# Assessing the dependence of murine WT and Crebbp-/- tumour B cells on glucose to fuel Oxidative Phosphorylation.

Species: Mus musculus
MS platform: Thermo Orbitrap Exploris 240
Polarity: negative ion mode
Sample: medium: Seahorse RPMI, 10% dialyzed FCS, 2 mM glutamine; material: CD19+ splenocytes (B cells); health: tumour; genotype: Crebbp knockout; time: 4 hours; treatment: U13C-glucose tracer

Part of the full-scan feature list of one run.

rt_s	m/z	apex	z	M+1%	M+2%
288	237.091	2.8e5	-	-	-
288	304.053	6.4e4	-	-	-
288	239.092	5.3e4	-	-	-
288	298.080	3.6e4	-	-	-
289	141.021	3.6e4	-	-	-
290	106.041	3.6e5	-	-	-
290	83.025	9.1e4	-	-	-
290	82.042	4.3e4	-	-	-
290	123.056	4.2e4	-	-	-
295	322.009	2.1e5	-	-	-
295	165.058	1.2e5	-	-	-
296	324.006	3.7e4	-	-	-
297	148.044	3.2e5	-	-	-
297	470.009	1.6e5	1	25	-
297	359.131	5.1e4	-	-	-
298	410.042	1.2e5	-	-	-
299	172.958	6.2e5	-	-	-
299	277.931	4.2e4	-	-	-
300	392.031	8.5e4	-	-	-
300	166.050	6.6e4	-	-	-
300	412.074	3.8e4	-	-	-
301	194.906	5.2e5	-	-	-
301	272.883	1.3e5	-	-	-
302	314.128	3.7e4	-	-	-
302	202.108	4.1e4	-	-	-
303	106.041	1.9e5	-	-	-
305	165.058	1.2e5	-	-	-
305	569.968	3.8e4	-	-	-
306	372.971	9.2e4	-	-	-
306	206.077	3.6e4	-	-	-
310	203.082	6.8e5	1	12	-
311	379.138	8.1e4	-	-	-
311	192.103	3.6e4	-	-	-
312	377.048	7.0e4	-	-	-
312	392.126	5.6e4	-	-	-
313	203.083	7.1e5	1	12	-
313	79.957	9.2e4	-	-	-
313	625.258	5.9e4	-	-	-
314	116.929	3.0e5	-	-	-
314	414.170	2.4e5	1	18	-
314	411.090	9.8e4	-	-	-
314	195.906	7.9e4	-	-	-
315	225.065	8.2e4	-	-	-
315	409.046	3.6e4	-	-	-
317	358.880	3.9e4	-	-	-
317	499.147	4.1e4	-	-	-
317	87.020	3.8e4	-	-	-
318	168.059	4.6e4	-	-	-
323	106.041	2.6e5	-	-	-
323	91.030	5.2e4	-	-	-
327	312.972	5.9e4	-	-	-
327	313.931	5.0e4	-	-	-
327	209.091	4.2e4	-	-	-
329	83.025	9.5e4	-	-	-
330	194.940	4.0e4	-	-	-
331	681.097	4.6e4	-	-	-
332	165.058	1.0e5	-	-	-
332	491.991	7.8e4	-	-	-
332	167.054	7.1e4	-	-	-
332	395.090	5.7e4	-	-	-
332	259.130	3.6e4	-	-	-
333	343.063	3.4e5	-	-	-
333	173.057	1.4e5	-	-	-
333	107.036	6.8e4	-	-	-
333	654.238	4.1e4	-	-	-
334	139.007	3.4e5	-	-	-
334	399.124	7.0e4	-	-	-
336	106.041	2.4e5	-	-	-
336	298.914	8.8e4	-	-	-
336	243.062	4.3e4	-	-	-
337	165.058	1.0e5	-	-	-
337	236.005	4.5e4	-	-	-
339	154.947	2.0e5	-	-	-
339	421.168	1.6e5	-	-	-
339	174.955	7.4e4	-	-	-
339	125.036	5.8e4	-	-	-
339	172.993	5.2e4	-	-	-
340	632.256	1.6e5	-	-	-
341	173.958	1.1e5	-	-	-
342	378.109	1.1e5	-	-	-
342	405.190	5.2e4	-	-	-
342	146.056	5.2e4	-	-	-
342	233.078	4.8e4	-	-	-
342	358.142	4.7e4	-	-	-
342	527.133	4.4e4	-	-	-
343	298.080	1.3e5	1	26	-
343	603.119	5.4e4	-	-	-
343	449.183	4.2e4	-	-	-
343	147.060	3.7e4	-	-	-
344	238.095	5.6e5	1	18	13
344	145.053	2.6e5	-	-	-
344	235.085	2.3e5	-	-	-
344	254.015	1.6e5	-	-	-
344	408.200	1.0e5	1	42	-
344	164.035	6.2e4	-	-	-
344	274.071	4.8e4	-	-	-
344	375.099	4.4e4	-	-	-
344	167.035	3.8e4	-	-	-
345	301.090	3.5e5	1	21	13
345	237.091	1.1e5	-	-	-
345	166.059	6.8e4	-	-	-
345	236.088	6.4e4	-	-	-
345	633.260	4.4e4	-	-	-
346	116.072	2.5e5	-	-	-
346	165.058	9.9e4	-	-	-
346	380.186	8.2e4	-	-	-
346	288.058	7.8e4	-	-	-
346	300.087	4.5e4	-	-	-
346	356.101	4.0e4	-	-	-
346	179.056	3.7e4	-	-	-
346	298.087	1.8e5	-	-	-
346	166.050	6.3e4	-	-	-
347	335.210	9.1e4	-	-	-
347	312.011	7.0e4	-	-	-
348	250.037	1.7e5	-	-	-
348	123.116	9.0e4	-	-	-
348	469.012	4.2e4	-	-	-
348	443.150	3.9e4	-	-	-
349	96.977	1.2e5	-	-	-
349	315.011	4.7e4	-	-	-
349	505.151	4.6e4	-	-	-
350	76.970	3.5e5	-	-	-
350	318.021	1.3e5	1	18	97
350	165.058	1.1e5	-	-	-
350	317.009	5.3e4	-	-	-
351	272.019	1.0e5	-	-	-
351	290.029	9.2e4	-	-	-
354	330.861	1.6e5	1	18	-
354	222.765	6.1e4	-	-	-
355	252.884	6.1e5	-	-	-
355	267.962	4.3e4	-	-	-
356	254.882	6.6e5	-	-	-
356	332.859	1.8e5	1	14	-
356	95.980	1.7e5	-	-	-
356	255.882	7.1e4	-	-	-
356	253.884	7.0e4	-	-	-
356	224.763	5.3e4	-	-	-
356	256.879	4.6e4	-	-	-
356	302.683	4.1e4	-	-	-
357	270.946	6.1e5	1	7	107
357	142.917	2.5e5	-	-	-
357	304.680	5.3e4	-	-	-
357	306.678	4.8e4	-	-	-
358	377.142	7.3e5	-	-	-
358	355.098	2.9e5	-	-	-
358	290.007	1.8e5	-	-	-
358	292.005	1.6e5	-	-	-
358	90.971	7.2e4	-	-	-
358	97.041	4.7e4	-	-	-
359	206.047	5.1e5	-	-	-
359	140.919	2.3e5	-	-	-
359	463.127	1.1e5	-	-	-
359	269.961	5.9e4	-	-	-
359	156.078	5.8e4	-	-	-
359	271.960	4.4e4	-	-	-
359	461.129	1.0e5	-	-	-
359	151.061	6.0e4	-	-	-
359	254.933	6.0e4	-	-	-
362	79.957	9.2e4	-	-	-
362	191.035	4.1e4	-	-	-
363	165.019	2.9e5	-	-	-
363	366.035	9.6e4	-	-	-
363	310.902	5.0e4	-	-	-
364	288.021	1.9e5	-	-	-
365	325.144	1.8e5	-	-	-
365	165.058	1.0e5	-	-	-
365	303.100	6.1e4	-	-	-
365	251.101	4.5e4	-	-	-
366	122.968	4.7e4	-	-	-
366	343.092	4.2e4	-	-	-
368	96.970	5.2e5	-	-	-
371	226.009	8.5e4	-	-	-
371	435.101	6.3e4	-	-	-
371	264.005	4.3e4	-	-	-
371	437.098	3.6e4	-	-	-
372	224.013	3.3e5	-	-	-
372	179.035	5.4e4	-	-	-
373	167.837	2.6e5	-	-	-
373	170.833	2.4e5	-	-	-
373	168.836	1.3e5	-	-	-
373	171.832	8.3e4	-	-	-
373	523.996	3.6e4	-	-	-
374	191.020	4.8e5	1	9	-
374	208.986	3.5e5	-	-	-
374	173.009	1.7e5	-	-	-
374	310.130	1.7e5	-	-	-
374	140.072	1.3e5	-	-	-
374	172.830	1.2e5	-	-	-
374	174.829	5.2e4	-	-	-
374	189.040	4.4e4	-	-	-
374	203.056	3.8e4	-	-	-
375	210.983	1.2e5	-	-	-
375	308.057	9.5e4	-	-	-
375	216.088	6.7e4	-	-	-
375	329.124	6.0e4	-	-	-
375	189.004	5.4e4	-	-	-
375	209.030	5.0e4	-	-	-
375	446.019	4.3e4	-	-	-
375	366.016	3.9e4	-	-	-
375	175.061	3.8e4	-	-	-
375	172.832	3.6e4	-	-	-
376	169.834	2.1e5	-	-	-
376	294.993	1.8e5	-	-	-
376	668.233	1.5e5	1	30	51
376	300.039	1.4e5	-	-	-
376	243.087	9.8e4	-	-	-
376	187.098	9.2e4	-	-	-
376	171.832	9.0e4	-	-	-
376	242.103	8.5e4	-	-	-
376	311.114	8.4e4	-	-	-
376	228.009	8.3e4	-	-	-
376	244.119	6.4e4	-	-	-
376	189.077	5.6e4	-	-	-
376	542.007	4.4e4	-	-	-
376	245.067	3.7e4	-	-	-
377	417.180	7.0e5	1	20	36
377	515.104	3.5e5	-	-	-
377	106.041	3.2e5	-	-	-
377	517.100	2.6e5	-	-	-
377	215.056	1.3e5	-	-	-
377	273.101	1.2e5	-	-	-
377	268.901	1.1e5	-	-	-
377	83.025	1.0e5	-	-	-
377	133.051	8.8e4	-	-	-
377	206.031	5.2e4	-	-	-
377	326.125	4.1e4	-	-	-
377	316.140	3.9e4	-	-	-
377	330.166	3.8e4	-	-	-
377	208.941	3.8e4	-	-	-
378	457.145	5.6e5	1	17	43
378	134.895	3.5e5	-	-	-
378	287.912	2.7e5	1	12	40
378	226.012	2.2e5	-	-	-
378	364.889	1.2e5	-	-	-
378	290.906	8.3e4	-	-	-
378	728.188	6.5e4	-	-	-
378	270.898	6.0e4	-	-	-
378	422.159	5.7e4	-	-	-
378	329.153	5.2e4	-	-	-
378	423.927	4.8e4	-	-	-
378	377.948	4.2e4	-	-	-
379	209.934	6.5e5	1	14	40
379	232.925	5.8e5	-	-	-
379	363.971	2.1e5	-	-	-
379	130.957	1.8e5	-	-	-
379	573.062	1.3e5	-	-	-
379	136.892	1.1e5	-	-	-
379	132.954	9.2e4	-	-	-
379	421.930	9.0e4	-	-	-
379	726.192	8.3e4	-	-	-
379	337.898	8.1e4	-	-	-
379	316.902	6.8e4	-	-	-
379	366.886	5.9e4	-	-	-
379	234.921	5.6e4	-	-	-
379	293.997	5.4e4	-	-	-
379	275.098	4.2e4	-	-	-
379	135.895	3.8e4	-	-	-
380	258.921	4.0e5	-	-	-
380	361.974	2.0e5	-	-	-
380	212.928	1.6e5	-	-	-
380	328.169	1.1e5	-	-	-
380	233.924	1.1e5	-	-	-
380	335.902	9.4e4	-	-	-
380	519.097	7.9e4	-	-	-
380	319.990	6.0e4	-	-	-
380	633.018	5.1e4	-	-	-
380	190.036	4.9e4	-	-	-
380	218.042	4.5e4	-	-	-
380	142.999	3.9e4	-	-	-
380	252.067	3.9e4	-	-	-
380	146.046	3.6e4	-	-	-
380	247.057	3.6e4	-	-	-
380	262.079	3.6e4	-	-	-
381	304.016	6.0e5	1	10	68
381	276.932	5.0e5	-	-	-
381	434.892	8.8e4	1	37	-
381	334.913	8.6e4	-	-	-
381	308.010	8.6e4	-	-	-
381	577.056	6.1e4	-	-	-
381	516.107	5.6e4	-	-	-
381	246.048	5.3e4	-	-	-
381	278.928	5.3e4	-	-	-
381	347.138	4.8e4	-	-	-
381	150.887	4.7e4	-	-	-
381	321.987	4.5e4	-	-	-
381	310.902	4.3e4	-	-	-
381	282.135	4.2e4	-	-	-
381	217.108	3.6e4	-	-	-
382	329.923	5.8e5	-	-	-
382	311.912	4.7e5	-	-	-
382	390.886	1.5e5	1	39	53
382	275.935	1.4e5	-	-	-
382	174.947	1.4e5	-	-	-
382	188.093	1.4e5	-	-	-
382	223.050	9.3e4	-	-	-
382	259.921	7.2e4	-	-	-
382	451.110	6.7e4	-	-	-
382	419.933	6.3e4	-	-	-
382	786.147	5.4e4	-	-	-
382	338.895	4.8e4	-	-	-
382	518.104	4.8e4	-	-	-
382	204.051	4.4e4	-	-	-
382	379.945	4.2e4	-	-	-
382	152.884	4.0e4	-	-	-
382	74.962	3.7e4	-	-	-
382	260.918	3.7e4	-	-	-
383	336.898	3.5e5	-	-	-
383	246.054	1.2e5	-	-	-
383	245.043	1.1e5	-	-	-
383	440.872	9.5e4	1	37	-
383	277.931	9.1e4	-	-	-
383	365.968	8.8e4	-	-	-
383	356.915	7.8e4	1	37	51
383	108.902	6.4e4	-	-	-
383	439.876	5.3e4	-	-	-
383	355.957	4.3e4	-	-	-
383	174.077	4.2e4	-	-	-
383	433.896	4.1e4	-	-	-
383	389.889	3.9e4	-	-	-
384	221.053	2.9e5	-	-	-
384	205.075	2.1e5	-	-	-
384	449.113	1.6e5	-	-	-
384	406.902	1.4e5	1	22	-
384	575.059	1.4e5	-	-	-
384	215.033	1.3e5	-	-	-
384	257.925	9.7e4	-	-	-
384	158.040	8.1e4	-	-	-
384	302.018	6.1e4	-	-	-
384	218.043	6.1e4	-	-	-
384	217.030	5.6e4	-	-	-
384	396.865	5.3e4	-	-	-
384	200.932	4.1e4	-	-	-
384	220.050	3.9e4	-	-	-
385	156.043	2.3e5	-	-	-
385	224.040	1.5e5	-	-	-
385	132.946	1.5e5	-	-	-
385	250.050	1.3e5	-	-	-
385	380.905	8.8e4	-	-	-
385	118.051	8.5e4	-	-	-
385	216.043	8.4e4	-	-	-
385	207.072	7.6e4	-	-	-
385	178.054	7.6e4	-	-	-
385	171.832	6.3e4	-	-	-
385	436.890	4.0e4	-	-	-
385	223.044	3.6e4	-	-	-
386	197.808	4.4e5	-	-	-
386	195.811	3.6e5	-	-	-
386	199.805	2.3e5	-	-	-
386	139.043	2.1e5	-	-	-
386	96.922	1.7e5	-	-	-
386	366.104	1.6e5	-	-	-
386	162.839	1.1e5	-	-	-
386	78.959	7.1e4	-	-	-
386	379.909	5.2e4	-	-	-
386	184.109	5.0e4	-	-	-
386	357.954	5.0e4	-	-	-
386	138.033	4.7e4	-	-	-
386	414.876	4.6e4	-	-	-
386	154.051	4.3e4	-	-	-
386	242.961	3.7e4	-	-	-
386	135.030	4.3e5	1	12	-
386	234.931	1.7e5	-	-	-
386	236.928	7.9e4	-	-	-
386	253.942	7.0e4	-	-	-
386	239.004	6.3e4	-	-	-
386	354.061	5.5e4	-	-	-
386	455.097	5.0e4	-	-	-
386	352.064	3.9e4	-	-	-
386	243.017	3.8e4	-	-	-
387	247.057	5.3e4	-	-	-
387	233.935	4.3e4	-	-	-
388	134.943	5.1e4	-	-	-
389	346.891	1.2e5	-	-	-
389	171.832	3.9e4	-	-	-
390	252.942	3.8e5	-	-	-
390	106.041	1.7e5	-	-	-
391	254.939	1.5e5	-	-	-
391	146.082	8.8e4	-	-	-
392	196.075	2.5e5	-	-	-
392	784.150	1.3e5	1	30	-
392	251.945	9.4e4	-	-	-
392	198.072	9.0e4	-	-	-
392	678.331	3.9e4	-	-	-
394	292.069	4.4e5	-	-	-
394	232.069	4.8e4	-	-	-
394	200.951	4.1e4	-	-	-
394	391.026	3.8e4	-	-	-
395	111.020	2.6e5	-	-	-
395	230.072	5.8e4	-	-	-
395	243.062	5.5e4	-	-	-
395	327.486	4.2e4	-	-	-
395	194.095	3.9e4	-	-	-
396	348.888	4.9e4	-	-	-
396	658.666	3.7e4	-	-	-
397	839.338	9.1e4	-	-	-
397	165.021	7.2e4	-	-	-
397	498.991	6.2e4	-	-	-
397	106.923	4.4e4	-	-	-
398	694.667	1.5e5	-	-	-
398	96.972	1.1e5	-	-	-
